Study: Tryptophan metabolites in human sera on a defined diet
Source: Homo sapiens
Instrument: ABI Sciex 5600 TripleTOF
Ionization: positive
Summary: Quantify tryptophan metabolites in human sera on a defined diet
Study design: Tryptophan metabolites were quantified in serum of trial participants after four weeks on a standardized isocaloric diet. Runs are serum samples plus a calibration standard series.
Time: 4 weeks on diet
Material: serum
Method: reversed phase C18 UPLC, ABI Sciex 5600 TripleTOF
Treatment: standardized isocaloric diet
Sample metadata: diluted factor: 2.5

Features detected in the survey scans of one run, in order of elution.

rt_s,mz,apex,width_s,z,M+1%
1106,431.409,1.1e2,23,-,-
1106,181.177,1.0e2,16,-,-
1106,153.142,9.5e1,18,-,-
1106,179.197,8.8e1,14,-,-
1106,135.129,7.0e1,28,-,-
1106,203.199,6.8e1,16,-,-
1106,341.343,6.7e1,18,-,-
1106,129.103,4.8e1,9,-,-
1106,258.127,4.1e1,18,-,-
1109,303.262,2.5e2,9,-,-
1109,179.161,2.3e2,18,-,-
1109,207.197,1.8e2,14,-,-
1109,97.109,1.6e2,11,-,-
1109,165.143,1.6e2,14,-,-
1109,338.211,1.3e2,30,-,-
1109,151.127,1.2e2,21,-,-
1109,169.140,1.2e2,9,-,-
1109,54.036,1.1e2,62,-,-
1109,442.358,8.2e1,18,-,-
1109,139.124,7.5e1,92,-,-
1109,273.199,7.1e1,39,-,-
1109,221.215,6.3e1,12,-,-
1109,253.170,5.2e1,28,-,-
1109,409.807,4.9e1,28,-,-
1109,324.366,4.2e1,18,-,-
1109,56.015,4.1e1,37,-,-
1111,495.464,2.4e2,16,-,-
1111,377.386,9.4e1,9,-,-
1111,469.432,8.4e1,11,-,-
1111,427.302,5.5e1,18,-,-
1113,383.346,1.0e2,28,-,-
1113,340.204,8.7e1,12,-,-
1116,417.423,1.2e2,11,-,-
1116,280.195,5.9e1,37,-,-
1116,473.393,4.1e1,25,-,-
1118,308.329,2.5e2,21,-,-
1118,421.381,1.3e2,11,-,-
1118,368.229,1.0e2,25,-,-
1118,310.275,4.4e1,18,-,-
1118,182.980,3.7e1,41,-,-
1120,489.416,4.7e2,16,-,-
1120,467.430,4.2e2,16,-,-
1120,491.430,2.5e2,21,1,32
1120,468.434,2.1e2,9,-,-
1120,445.382,1.6e2,21,-,-
1120,447.399,1.5e2,44,-,-
1120,367.381,1.5e2,46,-,-
1120,496.471,1.4e2,18,-,-
1120,459.327,6.0e1,18,-,-
1120,311.182,5.9e1,28,-,-
1120,291.299,4.1e1,14,-,-
1122,451.434,1.1e2,18,-,-
1122,393.257,1.1e2,30,-,-
1122,262.178,6.6e1,37,-,-
1122,253.244,4.9e1,18,-,-
1122,394.340,4.2e1,16,-,-
1125,429.294,1.0e2,32,-,-
1127,370.860,7.8e1,18,-,-
1127,234.117,6.4e1,85,-,-
1127,88.118,4.5e1,32,-,-
1129,367.345,1.4e2,80,-,-
1129,371.361,1.3e2,55,-,-
1129,480.394,1.1e2,12,-,-
1129,403.369,8.0e1,28,-,-
1129,397.431,5.6e1,16,-,-
1129,129.079,4.6e1,18,-,-
1132,149.108,5.4e1,23,-,-
1132,355.110,5.2e1,21,-,-
1132,268.134,5.2e1,11,-,-
1132,242.144,3.7e1,18,-,-
1134,429.423,4.8e2,41,-,-
1134,305.193,4.3e2,46,-,-
1134,261.176,4.1e2,18,-,-
1134,391.820,4.1e2,14,-,-
1134,384.370,3.4e2,23,-,-
1134,419.365,3.3e2,23,-,-
1134,449.416,3.1e2,16,-,-
1134,320.233,2.9e2,9,-,-
1134,400.315,2.6e2,25,-,-
1134,356.336,2.6e2,11,-,-
1134,220.135,2.6e2,11,-,-
1134,256.293,2.5e2,9,-,-
1134,370.358,2.2e2,9,-,-
1134,236.194,2.1e2,14,-,-
1134,490.423,2.0e2,16,-,-
1134,167.051,1.9e2,16,-,-
1134,383.339,1.9e2,14,-,-
1134,304.255,1.8e2,25,-,-
1134,215.149,1.7e2,9,-,-
1134,350.292,1.6e2,21,-,-
1134,436.393,1.6e2,41,-,-
1134,406.800,1.6e2,7,-,-
1134,283.296,1.5e2,16,-,-
1134,242.309,1.5e2,9,-,-
1134,416.326,1.5e2,14,-,-
1134,401.392,1.4e2,23,-,-
1134,385.800,1.4e2,7,-,-
1134,469.418,1.4e2,14,-,-
1134,300.179,1.3e2,37,-,-
1134,391.397,1.2e2,16,-,-
1134,367.218,1.2e2,25,-,-
1134,183.125,1.1e2,25,-,-
1134,328.358,1.1e2,9,-,-
1134,277.246,1.1e2,28,-,-
1134,295.185,1.0e2,9,-,-
1134,463.793,1.0e2,14,-,-
1134,297.314,9.9e1,23,-,-
1134,90.514,9.7e1,46,-,-
1134,199.114,9.6e1,34,-,-
1134,171.117,9.5e1,140,-,-
1134,213.132,9.4e1,11,-,-
1134,441.416,8.5e1,23,-,-
1134,407.399,8.2e1,23,-,-
1134,297.277,8.2e1,44,-,-
1134,150.041,7.9e1,25,-,-
1134,329.307,7.4e1,30,-,-
1134,339.386,6.9e1,16,-,-
1134,280.297,6.8e1,23,-,-
1134,123.091,6.0e1,37,-,-
1136,421.807,6.9e1,21,-,-
1136,257.202,5.3e1,23,-,-
1136,265.134,4.9e1,30,-,-
1139,477.421,1.3e2,18,-,-
1139,463.393,9.9e1,11,-,-
1139,449.374,8.8e1,18,-,-
1139,347.335,7.0e1,23,-,-
1139,383.412,5.0e1,23,-,-
1141,467.433,1.1e2,21,-,-
1141,161.147,5.6e1,18,-,-
1143,395.375,1.2e2,32,-,-
1143,369.222,7.4e1,30,-,-
1145,408.355,4.8e2,12,-,-
1145,351.325,4.3e2,21,2,45
1145,53.016,3.1e2,101,-,-
1145,303.252,2.1e2,28,-,-
1145,415.321,1.6e2,18,-,-
1145,209.176,1.3e2,12,-,-
1145,283.206,1.2e2,14,-,-
1145,97.961,8.0e1,32,-,-
1145,54.036,7.6e1,18,-,-
1145,420.808,7.4e1,32,-,-
1145,237.135,5.9e1,44,-,-
1145,135.130,5.5e1,28,-,-
1145,57.055,4.8e1,14,-,-
1145,209.102,3.9e1,21,-,-
1145,309.238,3.1e1,18,-,-
1148,410.811,7.2e2,11,2,35
1148,262.280,7.0e2,9,-,-
1148,228.220,6.4e2,12,1,17
1148,296.328,6.4e2,9,-,-
1148,379.288,5.8e2,9,2,55
1148,423.819,5.6e2,9,2,36
1148,385.327,4.9e2,9,-,-
1148,226.203,4.4e2,12,-,-
1148,422.815,4.2e2,21,2,60
1148,403.827,4.2e2,12,2,54
1148,217.128,3.8e2,14,-,-
1148,406.297,3.7e2,14,-,-
1148,397.799,3.5e2,9,2,54
1148,377.785,3.5e2,14,2,71
1148,362.310,3.5e2,16,2,37
1148,250.205,3.4e2,9,-,-
1148,339.203,3.4e2,12,-,-
1148,305.189,3.3e2,32,-,-
1148,400.807,3.2e2,25,-,-
1148,421.372,3.2e2,14,-,-
1148,205.107,2.8e2,16,-,-
1148,445.374,2.7e2,21,-,-
1148,239.262,2.6e2,11,-,-
1148,263.265,2.6e2,9,-,-
1148,349.224,2.5e2,11,-,-
1148,219.197,2.4e2,14,-,-
1148,409.362,2.4e2,14,-,-
1148,428.844,2.3e2,14,-,-
1148,437.411,2.3e2,21,-,-
1148,253.205,2.3e2,18,-,-
1148,467.424,2.1e2,21,-,-
1148,308.330,2.1e2,12,-,-
1148,273.199,2.1e2,12,-,-
1148,241.279,2.1e2,14,-,-
1148,144.010,1.9e2,14,-,-
1148,173.150,1.7e2,7,-,-
1148,430.428,1.7e2,41,-,-
1148,336.164,1.7e2,11,-,-
1148,211.191,1.6e2,9,-,-
1148,359.352,1.6e2,14,-,-
1148,255.225,1.6e2,21,-,-
1148,223.191,1.6e2,14,-,-
1148,415.828,1.5e2,12,-,-
1148,271.297,1.5e2,21,-,-
1148,221.137,1.4e2,14,-,-
1148,341.200,1.4e2,14,-,-
1148,340.206,1.4e2,30,-,-
1148,476.370,1.4e2,18,-,-
1148,213.169,1.3e2,9,-,-
1148,125.997,1.3e2,14,-,-
1148,377.367,1.3e2,11,-,-
1148,193.178,1.2e2,9,-,-
1148,175.166,1.2e2,9,-,-
1148,314.283,1.2e2,21,-,-
1148,467.373,1.1e2,12,-,-
1148,405.420,1.1e2,14,-,-
1148,279.124,1.1e2,16,-,-
1148,193.142,1.1e2,41,-,-
1148,350.336,1.0e2,16,-,-
1148,185.134,9.9e1,16,-,-
1148,111.127,9.7e1,14,-,-
1148,421.307,9.5e1,14,-,-
1148,109.110,9.3e1,30,-,-
1148,381.325,9.0e1,46,-,-
1148,196.125,8.8e1,28,-,-
1148,97.109,7.8e1,11,-,-
1148,265.279,7.5e1,34,-,-
1148,165.107,7.2e1,23,-,-
1148,121.111,6.9e1,18,-,-
1148,149.146,6.8e1,11,-,-
1150,61.011,1.3e2,18,-,-
1150,416.831,8.8e1,18,-,-
1150,194.139,8.7e1,32,-,-
1150,327.243,6.1e1,25,-,-
1150,140.000,5.6e1,23,-,-
1152,372.300,1.1e2,18,-,-
1152,327.118,8.4e1,30,-,-
1152,355.150,7.7e1,25,-,-
1155,126.972,2.2e2,28,-,-
1155,496.400,1.1e2,16,-,-
1155,207.196,4.9e1,16,-,-
1155,158.169,4.2e1,16,-,-
1164,55.011,2.4e2,28,-,-
1164,126.066,4.8e1,34,-,-
1166,180.010,8.8e1,28,-,-
1166,127.050,6.9e1,16,-,-
1166,170.114,6.4e1,16,-,-
1168,104.017,4.0e2,37,-,-
1168,158.018,3.9e2,30,-,-
1168,116.986,2.8e2,34,-,-
1168,142.979,1.8e2,34,-,-
1168,239.115,1.4e2,37,-,-
1168,108.970,8.6e1,11,-,-
1168,137.976,6.9e1,16,-,-
1168,85.948,6.9e1,30,-,-
1168,88.020,6.8e1,16,-,-
1168,261.157,6.4e1,11,-,-
1168,102.100,6.2e1,57,-,-
1168,218.135,6.1e1,16,-,-
1168,138.990,5.8e1,9,-,-
1168,106.014,4.1e1,16,-,-
1168,123.976,3.7e1,28,-,-
1168,149.967,3.4e1,18,-,-
1168,62.986,2.9e1,23,-,-
1168,135.131,2.7e1,18,-,-
1168,165.082,2.5e1,18,-,-
1171,132.014,4.3e2,14,-,-
1171,126.972,2.6e2,9,-,-
1171,68.998,2.2e2,16,-,-
1171,247.919,1.7e2,16,-,-
1171,105.964,1.1e2,11,-,-
1171,188.070,1.1e2,18,-,-
1171,144.079,1.1e2,30,-,-
1171,220.203,1.1e2,14,-,-
1171,81.943,1.0e2,37,-,-
1171,283.855,9.3e1,7,-,-
1171,186.003,7.7e1,23,-,-
1171,91.021,7.1e1,16,-,-
1171,143.051,4.4e1,25,-,-
1173,157.101,5.1e1,41,-,-
1175,225.982,1.2e2,9,-,-
1175,102.962,7.0e1,21,-,-
1175,171.161,5.1e1,18,-,-
1175,112.016,2.6e1,11,-,-
1178,82.019,3.8e1,23,-,-
1180,102.021,3.6e2,30,-,-
1180,130.019,2.4e2,16,-,-
1180,279.125,1.8e2,16,-,-
1180,131.941,1.4e2,37,-,-
1180,392.335,7.0e1,23,-,-
1180,253.205,6.7e1,16,-,-
1180,130.098,6.4e1,11,-,-
1180,221.210,6.3e1,16,-,-
1180,203.077,6.0e1,18,-,-
1180,168.911,6.0e1,18,-,-
1180,123.091,5.8e1,14,-,-
1180,138.992,4.8e1,23,-,-
1180,88.988,4.0e1,25,-,-
1180,80.998,3.8e1,11,-,-
1182,268.133,5.4e1,16,-,-
1182,93.077,3.7e1,14,-,-
1182,81.058,3.6e1,23,-,-
1185,145.048,1.2e2,11,-,-
1185,155.017,8.7e1,25,-,-
1185,158.481,4.6e1,21,-,-
1185,95.960,4.5e1,37,-,-
1187,223.931,8.9e1,28,-,-
1187,149.970,5.0e1,12,-,-
1189,182.980,1.2e2,23,-,-
1189,234.887,5.4e1,18,-,-
1191,295.889,8.0e1,23,-,-
1194,201.027,9.2e1,25,-,-
1194,156.118,8.1e1,11,-,-
